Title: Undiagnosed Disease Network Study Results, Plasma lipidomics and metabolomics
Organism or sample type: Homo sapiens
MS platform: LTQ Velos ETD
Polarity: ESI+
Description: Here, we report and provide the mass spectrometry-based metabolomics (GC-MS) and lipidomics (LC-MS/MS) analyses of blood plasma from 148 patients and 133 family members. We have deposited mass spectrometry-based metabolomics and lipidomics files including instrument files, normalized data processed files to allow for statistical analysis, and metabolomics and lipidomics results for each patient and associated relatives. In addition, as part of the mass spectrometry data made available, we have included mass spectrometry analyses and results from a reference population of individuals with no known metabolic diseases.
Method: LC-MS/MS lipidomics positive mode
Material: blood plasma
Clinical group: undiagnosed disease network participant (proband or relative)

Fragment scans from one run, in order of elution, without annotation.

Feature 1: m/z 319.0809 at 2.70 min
strong (>30%): 237.165 259.173 286.279 287.185 301.048
medium (5-30%): 121.104 149.070 199.080 201.125 207.149 221.896 224.910 227.015 254.223 273.201 276.263 284.842 291.237 297.204 302.192 305.039 310.235

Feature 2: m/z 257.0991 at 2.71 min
strong (>30%): 111.148 123.056 159.073 197.191 214.208 225.197 238.235 239.103
medium (5-30%): 82.996 117.076 125.037 131.065 142.033 143.122 155.042 157.149 182.813 189.056 215.169 227.093 229.187 240.179

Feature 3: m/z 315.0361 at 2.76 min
strong (>30%): 282.989 297.201
medium (5-30%): 219.042 255.228 287.158 298.228
weak (<5%): 85.096 128.924 170.109 187.198 211.081 215.130 240.952 256.203 285.274

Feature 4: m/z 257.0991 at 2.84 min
strong (>30%): 159.029
medium (5-30%): 72.057 123.124 130.974 143.137 197.121 215.242 239.100 240.078
weak (<5%): 79.084 117.057 119.088 140.110 152.926 154.998 160.041 173.071 212.071 214.143 221.212 225.132 227.165

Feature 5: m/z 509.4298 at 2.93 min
strong (>30%): 356.204 478.432
medium (5-30%): 154.054
weak (<5%): 123.093 491.476

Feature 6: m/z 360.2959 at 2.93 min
strong (>30%): 227.211
medium (5-30%): 128.953 192.065 193.073 210.185 216.131 217.138 270.216 290.154 332.076
weak (<5%): 98.065 110.967 133.880 212.109 219.090 237.813 356.920

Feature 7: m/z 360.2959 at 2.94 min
strong (>30%): 270.259
medium (5-30%): 328.262
weak (<5%): 343.235

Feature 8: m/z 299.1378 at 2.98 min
strong (>30%): 199.002 267.296 271.192 281.221
medium (5-30%): 83.112 125.128 143.021 167.114 168.087 187.144 196.981 211.116 216.987 224.211 225.191 229.103 239.148 253.219 255.268 257.189 280.327 282.252

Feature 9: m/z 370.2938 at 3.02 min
strong (>30%): 123.065 154.124 199.205
medium (5-30%): 95.100 98.042 217.110 339.217 353.401
weak (<5%): 77.007 121.152 135.052 147.035 149.023 161.125 243.261 311.884 314.211 338.356 352.283

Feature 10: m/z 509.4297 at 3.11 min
strong (>30%): 356.281
medium (5-30%): 154.083 478.382
weak (<5%): 123.124 357.405 491.336

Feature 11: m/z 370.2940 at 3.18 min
strong (>30%): 123.046 154.168 199.162
medium (5-30%): 81.091 98.100 217.156 339.277
weak (<5%): 79.061 95.091 138.968 149.143 314.263 352.184 353.379

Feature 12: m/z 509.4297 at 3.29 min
strong (>30%): 356.188
medium (5-30%): 154.021 478.303 491.074
weak (<5%): 123.002 357.154

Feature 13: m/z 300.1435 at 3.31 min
strong (>30%): 283.111
medium (5-30%): 99.048 122.998 172.174 241.061 255.025 282.265
weak (<5%): 171.095 188.087 195.058 200.040 215.109 258.187 264.073 265.245 284.182 286.908

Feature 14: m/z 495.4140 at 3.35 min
strong (>30%): 140.050 342.236 356.236 477.168
medium (5-30%): 123.097 154.108 279.247 415.391 435.067 437.311 439.269 463.254 464.408 478.257
weak (<5%): 365.106 379.233 389.285 393.314 413.163 433.368 451.106 459.317

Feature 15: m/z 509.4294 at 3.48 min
strong (>30%): 356.195
medium (5-30%): 154.140 478.309
weak (<5%): 123.037 357.260 491.334

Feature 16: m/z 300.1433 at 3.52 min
strong (>30%): 283.074
medium (5-30%): 112.100 168.187 244.123 255.106 282.282
weak (<5%): 81.046 98.115 218.263 240.851 242.026 253.951 257.908 262.929 268.112

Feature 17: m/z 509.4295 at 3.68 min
strong (>30%): 356.253 478.366
medium (5-30%): 154.087 491.312
weak (<5%): 123.055 357.248 492.226

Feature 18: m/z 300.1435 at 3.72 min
strong (>30%): 283.155
medium (5-30%): 200.187 218.898 241.085 268.291 282.242 292.281
weak (<5%): 96.051 118.108 139.051 174.196 240.086 242.169 272.122

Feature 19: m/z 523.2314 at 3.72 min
strong (>30%): 437.260 438.265
medium (5-30%): 130.030 131.915 168.139 180.882 245.844 249.989 283.123 401.843 408.203 473.371 497.323

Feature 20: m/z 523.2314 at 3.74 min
strong (>30%): 465.163 479.091 504.393 505.314
medium (5-30%): 168.149 240.278 284.292 315.133 355.165 356.284 360.110 385.290 405.193 415.162 438.303 451.261 459.319 463.110 464.242 487.201 491.410 506.201

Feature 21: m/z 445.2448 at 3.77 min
strong (>30%): 271.205 409.310 427.320
medium (5-30%): 109.101 171.040 188.957 233.906 253.194 282.749 287.160 385.307 391.298 399.324

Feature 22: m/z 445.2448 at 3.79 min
strong (>30%): 271.125 409.203 427.289
medium (5-30%): 253.284 385.215 391.319 399.274 417.397 426.337 429.063
weak (<5%): 221.164 285.283 321.298 349.230 362.974 369.304 387.177 401.437 403.104 413.493 428.340 436.865

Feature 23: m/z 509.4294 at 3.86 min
strong (>30%): 356.256
medium (5-30%): 154.040 478.326 491.346
weak (<5%): 123.019 473.192

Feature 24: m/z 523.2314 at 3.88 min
strong (>30%): 168.137 438.265
medium (5-30%): 99.024 164.160 284.889 367.679 387.189 405.982 437.249 459.366 465.178

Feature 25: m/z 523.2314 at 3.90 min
strong (>30%): 465.041
medium (5-30%): 167.991 240.132 355.229 438.090 441.155 463.113 479.231 487.321 491.299 504.473 505.228
weak (<5%): 289.127 295.218 335.226 393.133 423.103 425.129 459.285 462.335 490.327 506.129

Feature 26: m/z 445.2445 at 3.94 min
strong (>30%): 409.309 427.319
medium (5-30%): 102.074 103.056 104.065 166.119 166.943 257.300 308.041 335.257 353.985 385.313 399.325

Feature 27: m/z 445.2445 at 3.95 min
strong (>30%): 409.290 427.266
medium (5-30%): 333.173 343.397 363.131 385.341 386.826 391.323 399.269 401.352 417.326 426.288 429.088
weak (<5%): 225.109 275.211 277.162 325.273 331.254 347.320 367.259 381.449 436.789

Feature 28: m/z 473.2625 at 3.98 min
strong (>30%): 437.271 455.283
medium (5-30%): 235.257 339.295 341.157 363.338 365.316 377.378 379.266 391.330 409.268 413.331 415.172 417.300 419.337 427.412
weak (<5%): 199.015 245.299 333.138 349.338 357.402 456.284

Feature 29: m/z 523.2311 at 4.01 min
strong (>30%): 465.071
medium (5-30%): 355.311 504.406 505.280
weak (<5%): 168.078 240.152 264.188 335.142 347.374 405.004 437.857 441.213 463.243 487.135 502.607 506.164

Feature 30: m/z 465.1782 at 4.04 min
strong (>30%): 387.167 409.060 433.093
medium (5-30%): 331.119
weak (<5%): 377.068 447.255
